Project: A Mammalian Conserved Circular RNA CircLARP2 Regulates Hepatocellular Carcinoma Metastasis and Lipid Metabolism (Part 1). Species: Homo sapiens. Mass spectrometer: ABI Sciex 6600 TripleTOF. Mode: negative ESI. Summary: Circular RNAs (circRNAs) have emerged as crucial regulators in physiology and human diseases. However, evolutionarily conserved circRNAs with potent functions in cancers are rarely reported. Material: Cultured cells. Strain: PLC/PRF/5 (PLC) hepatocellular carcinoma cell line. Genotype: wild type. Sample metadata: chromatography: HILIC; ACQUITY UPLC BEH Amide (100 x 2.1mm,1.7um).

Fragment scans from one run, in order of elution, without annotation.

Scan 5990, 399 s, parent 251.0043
top, > 50 %: 188.985. mid, 5–20 %: 189.990, 160.971, 155.015, 129.017, 120.977, 115.088, 113.066, 102.054, 85.027, 76.967, 42.998. low, ≤ 5 %: 251.003, 233.001, 167.042, 144.992, 141.062, 128.041, 128.031, 124.036, 116.068, 101.020, 98.024, 84.044.

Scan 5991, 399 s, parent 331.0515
top, > 50 %: 146.048, 128.034. high, 20–50 %: 171.002, 152.992, 102.055, 78.960. mid, 5–20 %: 313.045, 313.027, 269.043, 242.029, 201.997, 188.985, 183.992, 154.058, 129.016, 96.969. low, ≤ 5 %: 270.026, 238.993, 215.149, 173.015, 168.048, 160.969, 155.040, 152.033, 138.977, 130.022, 99.011, 88.043.

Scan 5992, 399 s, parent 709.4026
top, > 50 %: 709.393. mid, 5–20 %: 679.381, 146.045. low, ≤ 5 %: 692.397, 680.352, 680.323, 621.299, 437.275, 437.242, 313.030, 171.000, 152.989, 128.033, 102.055.

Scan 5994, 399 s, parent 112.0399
top, > 50 %: 42.002.

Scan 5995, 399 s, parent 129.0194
top, > 50 %: 41.041.

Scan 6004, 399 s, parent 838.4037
top, > 50 %: 196.076, 183.086. high, 20–50 %: 835.755, 820.391, 808.381, 808.357, 692.002.

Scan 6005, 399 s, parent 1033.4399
top, > 50 %: 838.394. high, 20–50 %: 1003.405, 985.429, 839.407, 838.455, 838.345.

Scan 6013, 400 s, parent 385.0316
top, > 50 %: 143.048. high, 20–50 %: 174.040. mid, 5–20 %: 212.140, 175.018, 134.047, 114.015, 99.057, 88.037. low, ≤ 5 %: 269.151, 171.078, 156.032, 146.041, 144.050, 130.046, 74.023, 59.012, 58.028.

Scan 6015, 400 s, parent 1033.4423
top, > 50 %: 1033.448. low, ≤ 5 %: 1030.181, 1030.099, 1003.463, 1003.383, 973.410, 859.165, 196.024, 174.042, 156.019, 114.021.

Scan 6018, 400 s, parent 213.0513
top, > 50 %: 78.954.

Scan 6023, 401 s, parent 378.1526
top, > 50 %: 174.038. high, 20–50 %: 114.015, 100.043, 89.021, 88.039. mid, 5–20 %: 255.176, 197.102, 167.082, 160.007, 157.062, 156.033, 130.046, 115.047, 115.003, 114.021, 113.066, 59.012.

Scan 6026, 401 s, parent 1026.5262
top, > 50 %: 1026.529. low, ≤ 5 %: 1023.281, 1008.542, 1008.511, 1008.475, 1008.082, 966.988, 837.465, 368.230, 197.088, 174.044, 145.061.

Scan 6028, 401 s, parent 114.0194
top, > 50 %: 41.998.

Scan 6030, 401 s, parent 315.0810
top, > 50 %: 146.046. high, 20–50 %: 168.026, 128.034, 102.058. low, ≤ 5 %: 100.037.

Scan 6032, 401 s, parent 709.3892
top, > 50 %: 692.363, 679.395, 437.265, 387.040, 168.035. high, 20–50 %: 707.123, 692.315, 691.373, 680.359, 680.329, 679.362, 666.285, 666.075, 650.010, 540.051, 472.047, 415.017, 387.122, 345.025, 327.078, 196.012, 178.016, 174.042, 88.039.

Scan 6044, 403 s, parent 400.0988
top, > 50 %: 231.061, 116.033, 115.050. high, 20–50 %: 253.048, 187.071. mid, 5–20 %: 370.163, 356.146, 281.121, 235.034, 213.045, 145.060, 127.052, 126.022, 115.084.

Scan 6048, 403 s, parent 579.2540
top, > 50 %: 579.256. high, 20–50 %: 313.154, 213.084, 116.068. mid, 5–20 %: 561.235, 549.259, 510.125, 462.177, 432.033, 432.010, 405.160, 348.117, 285.119, 241.013, 214.093, 174.036, 116.075, 114.023, 113.038.

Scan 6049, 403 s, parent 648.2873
top, > 50 %: 648.295, 579.239, 500.973, 313.144. high, 20–50 %: 588.280, 580.251, 501.976, 351.107, 174.038.

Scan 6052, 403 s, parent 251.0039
top, > 50 %: 188.988. high, 20–50 %: 129.025. mid, 5–20 %: 155.020, 120.975, 85.031. low, ≤ 5 %: 232.983, 214.984, 189.988, 170.976, 160.963, 144.997, 138.990, 134.975, 111.009, 101.018, 101.008, 43.006, 43.003.

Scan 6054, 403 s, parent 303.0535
top, > 50 %: 173.027. high, 20–50 %: 303.052, 128.033, 101.026. mid, 5–20 %: 256.966, 212.984, 210.967, 188.985, 185.968, 155.047, 129.022, 127.057, 111.941, 111.932, 110.025, 109.038, 85.028, 42.998.

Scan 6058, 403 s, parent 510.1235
top, > 50 %: 510.125. high, 20–50 %: 243.031. mid, 5–20 %: 446.234, 428.213, 346.052, 346.036, 241.166, 168.026, 78.959. low, ≤ 5 %: 466.176, 422.189, 414.253, 404.154, 390.170, 375.056, 354.197, 257.124, 244.096, 241.174, 215.089, 210.995, 210.072, 184.102.

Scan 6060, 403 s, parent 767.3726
top, > 50 %: 767.365. low, ≤ 5 %: 765.019, 764.965, 750.364, 749.379, 749.345, 738.365, 737.373, 696.351, 696.336, 696.151, 696.099, 692.348, 664.128, 599.277, 537.272, 524.259, 384.192, 313.156.

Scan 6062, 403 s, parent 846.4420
top, > 50 %: 846.447. high, 20–50 %: 784.154. mid, 5–20 %: 828.438, 802.390, 767.380, 767.345, 437.074, 346.057. low, ≤ 5 %: 843.776, 831.814, 829.425, 828.458, 828.401, 802.422, 785.158, 784.453, 784.390, 784.351, 696.121, 566.015, 529.956, 347.048, 180.996.

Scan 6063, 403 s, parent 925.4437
top, > 50 %: 925.445. mid, 5–20 %: 846.455, 846.418. low, ≤ 5 %: 922.570, 922.502, 865.468, 847.412, 828.454, 828.418, 802.398, 784.162, 784.134, 778.141, 767.376, 767.337, 437.063.

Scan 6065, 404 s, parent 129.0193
top, > 50 %: 85.032.

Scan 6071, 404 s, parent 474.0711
top, > 50 %: 444.064. high, 20–50 %: 345.036, 301.152, 215.147, 184.112, 158.131, 145.095, 78.963. mid, 5–20 %: 444.278, 346.015, 339.059, 331.050, 261.079, 257.162, 253.048, 238.997, 213.017, 202.106, 200.141, 171.006, 158.141, 155.050, 153.005, 152.989, 146.045, 145.085, 126.023, 98.022.

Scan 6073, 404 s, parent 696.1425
top, > 50 %: 696.147. mid, 5–20 %: 664.125, 503.120. low, ≤ 5 %: 693.961, 666.314, 540.041, 503.221, 503.136, 503.101, 455.226, 429.054, 408.027, 367.093, 346.039, 345.033, 328.037, 158.921.

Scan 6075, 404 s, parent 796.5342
top, > 50 %: 796.534, 784.138. mid, 5–20 %: 785.165, 784.103, 752.521, 752.479, 752.452, 437.092, 346.062. low, ≤ 5 %: 696.162, 695.480, 517.048.

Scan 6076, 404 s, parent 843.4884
top, > 50 %: 843.490. mid, 5–20 %: 797.534, 796.542, 796.474, 784.150, 527.972, 437.077. low, ≤ 5 %: 799.439, 797.359, 796.431, 752.517, 714.345, 697.033, 527.988.

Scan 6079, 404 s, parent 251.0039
top, > 50 %: 188.987. mid, 5–20 %: 155.015, 129.019, 85.028, 43.000. low, ≤ 5 %: 189.991, 160.967, 144.999, 138.990, 120.974, 111.021, 101.023, 76.973.

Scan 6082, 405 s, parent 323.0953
top, > 50 %: 168.028, 154.063, 146.050, 128.038, 116.015. high, 20–50 %: 132.032, 115.011, 102.054, 88.041. mid, 5–20 %: 241.007, 188.068, 172.108, 152.993, 137.030, 136.052, 132.019, 124.034, 120.010, 93.047, 74.029, 74.014.

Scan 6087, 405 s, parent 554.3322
top, > 50 %: 554.329. mid, 5–20 %: 536.319, 518.270, 518.222, 371.135, 371.118, 343.183, 312.208, 130.083. low, ≤ 5 %: 536.338, 518.276, 518.247, 518.190, 488.199, 383.226, 372.115, 343.149, 329.181, 313.047, 258.143, 224.138, 214.155, 168.028, 154.058, 74.022.

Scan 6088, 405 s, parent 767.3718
top, > 50 %: 767.373. low, ≤ 5 %: 764.962, 764.931, 749.365, 749.318, 737.358, 692.334, 554.329.

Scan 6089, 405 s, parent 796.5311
top, > 50 %: 796.535, 767.365. mid, 5–20 %: 768.347, 752.491. low, ≤ 5 %: 794.022, 793.999, 768.393, 768.331, 768.300, 764.962, 753.532, 753.509, 737.343, 695.488, 554.316, 518.219, 427.272.

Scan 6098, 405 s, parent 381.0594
top, > 50 %: 294.079, 202.051, 171.044, 171.035, 127.046, 99.059. high, 20–50 %: 372.221, 345.020, 257.158, 239.143, 200.171, 180.064, 168.024, 159.033, 145.099, 143.048, 89.020.

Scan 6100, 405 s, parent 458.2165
top, > 50 %: 258.118, 145.067, 115.048. high, 20–50 %: 440.218, 429.220, 428.196, 398.207, 371.121, 359.045, 313.157, 313.137, 283.139, 273.122, 242.147, 114.056, 97.042. mid, 5–20 %: 184.068, 173.052, 167.080, 167.045, 156.026, 146.046, 127.047, 126.014, 119.034, 110.072, 88.036, 59.012.

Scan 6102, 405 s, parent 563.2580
top, > 50 %: 563.258, 503.120, 128.035. high, 20–50 %: 434.210, 342.171, 342.155, 342.148, 213.128. mid, 5–20 %: 504.117, 503.215, 503.149, 458.229, 428.202, 402.058, 335.068, 282.041, 146.045, 145.063.

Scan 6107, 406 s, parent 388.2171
top, > 50 %: 88.040. high, 20–50 %: 344.186, 335.060, 289.970, 202.092, 174.040, 145.061, 73.040.

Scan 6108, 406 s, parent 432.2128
top, > 50 %: 358.170. high, 20–50 %: 388.193, 388.171, 370.169, 358.218, 328.175, 272.168, 212.070, 202.126, 145.058, 142.063, 115.048. mid, 5–20 %: 402.224, 372.234, 359.173, 316.045, 312.121, 295.137, 241.007, 227.148, 215.155, 184.106, 173.055, 173.048, 155.043, 144.114, 143.053, 128.033.

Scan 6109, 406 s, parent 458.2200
top, > 50 %: 458.220, 145.061. high, 20–50 %: 440.212, 428.213, 313.147, 258.118, 115.054. mid, 5–20 %: 358.164, 354.224, 330.148, 283.137, 204.119, 202.120, 197.088, 195.075, 184.070, 180.113, 173.055, 167.073, 146.055, 145.094, 128.031, 127.051, 125.036, 115.041, 114.059, 114.053, 58.028.

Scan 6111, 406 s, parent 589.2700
top, > 50 %: 589.266, 545.229. high, 20–50 %: 544.308, 544.275, 544.255, 500.281. mid, 5–20 %: 546.230, 545.305, 529.251, 527.217, 515.207, 514.301, 482.262, 405.039, 398.182, 387.153, 197.102, 184.066.

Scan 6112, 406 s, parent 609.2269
top, > 50 %: 609.229. mid, 5–20 %: 579.202. low, ≤ 5 %: 607.306, 591.235, 589.221, 579.223, 565.287, 545.226, 544.275, 536.026, 522.212, 514.282, 474.064, 421.157, 342.101, 146.051.

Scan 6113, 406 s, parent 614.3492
top, > 50 %: 614.352. high, 20–50 %: 609.239, 609.215. mid, 5–20 %: 596.337, 584.313, 584.283, 423.270.

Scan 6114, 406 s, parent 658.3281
top, > 50 %: 658.333. mid, 5–20 %: 614.345, 614.289, 544.291, 543.292, 543.256, 542.310, 542.290, 195.054.

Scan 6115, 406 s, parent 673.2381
top, > 50 %: 673.235. high, 20–50 %: 290.090. mid, 5–20 %: 658.326, 658.297, 572.193. low, ≤ 5 %: 655.247, 655.208, 543.289, 543.259, 542.333.

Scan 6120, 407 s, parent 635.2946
top, > 50 %: 154.065. high, 20–50 %: 605.271. mid, 5–20 %: 346.065, 309.164, 277.123, 132.024, 93.041, 88.036.

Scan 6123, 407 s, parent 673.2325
top, > 50 %: 673.224. high, 20–50 %: 664.115, 290.085. mid, 5–20 %: 655.204, 572.176, 408.155. low, ≤ 5 %: 671.111, 665.129, 494.156, 452.260, 407.996, 397.025, 161.042, 115.002.

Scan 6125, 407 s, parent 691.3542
top, > 50 %: 691.358. high, 20–50 %: 686.089. mid, 5–20 %: 686.380, 686.321, 686.299, 686.269, 673.318, 673.205, 536.055.

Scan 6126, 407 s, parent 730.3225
top, > 50 %: 730.328. high, 20–50 %: 691.347. mid, 5–20 %: 713.295, 692.352, 686.287, 369.180, 345.010.

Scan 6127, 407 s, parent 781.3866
top, > 50 %: 781.383. mid, 5–20 %: 751.366, 730.312. low, ≤ 5 %: 778.875, 730.381, 730.335, 722.073, 154.061.

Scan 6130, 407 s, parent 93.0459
top, > 50 %: 93.036.
